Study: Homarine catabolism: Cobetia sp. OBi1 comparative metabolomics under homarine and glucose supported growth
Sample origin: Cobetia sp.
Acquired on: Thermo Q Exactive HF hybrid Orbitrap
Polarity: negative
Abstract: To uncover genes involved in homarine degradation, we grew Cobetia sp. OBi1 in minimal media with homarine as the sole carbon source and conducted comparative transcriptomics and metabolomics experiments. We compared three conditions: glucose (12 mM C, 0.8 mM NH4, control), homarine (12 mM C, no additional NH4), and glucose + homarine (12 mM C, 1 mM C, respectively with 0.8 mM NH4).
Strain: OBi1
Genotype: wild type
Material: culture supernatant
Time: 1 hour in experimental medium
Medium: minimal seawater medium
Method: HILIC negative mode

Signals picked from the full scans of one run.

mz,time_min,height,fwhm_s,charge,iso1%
123.056,1.09,4.1e5,4,-,-
150.067,1.09,3.8e5,9,-,-
124.051,1.09,3.5e5,7,-,-
97.040,1.09,3.2e5,3,-,-
107.024,1.09,2.7e5,3,-,-
69.008,1.09,1.7e5,6,-,-
168.050,1.09,8.6e4,45,-,-
337.331,1.14,1.1e5,28,-,-
215.083,1.14,9.1e4,20,-,-
114.934,1.14,8.7e4,45,-,-
134.035,1.16,2.7e5,3,-,-
99.019,1.16,1.7e5,6,-,-
96.984,1.16,1.4e5,33,-,-
212.132,1.16,1.4e5,15,-,-
137.035,1.16,1.2e5,6,-,-
63.961,1.16,9.3e4,12,-,-
227.202,1.17,2.1e5,83,-,-
156.996,1.17,1.0e5,10,-,-
448.180,1.17,1.0e5,24,-,-
195.906,1.17,9.9e4,6,-,-
139.937,1.17,9.7e4,25,-,-
123.989,1.17,6.6e4,17,-,-
78.966,1.19,1.2e5,60,-,-
61.115,1.20,2.7e5,12,-,-
211.278,1.20,2.0e5,21,-,-
154.087,1.20,1.5e5,71,-,-
227.233,1.20,1.3e5,9,-,-
292.192,1.20,9.7e4,62,-,-
411.057,1.22,4.3e5,56,-,-
115.075,1.22,2.5e5,80,-,-
339.201,1.23,3.0e5,85,1,25
173.957,1.26,1.1e5,44,-,-
250.145,1.26,8.6e4,8,-,-
497.173,1.28,1.2e5,47,-,-
89.023,1.28,1.2e5,88,-,-
63.961,1.28,7.3e4,8,-,-
299.093,1.28,6.9e4,6,-,-
239.088,1.29,4.0e5,85,-,-
473.284,1.29,2.1e5,28,-,-
149.060,1.29,7.4e4,18,-,-
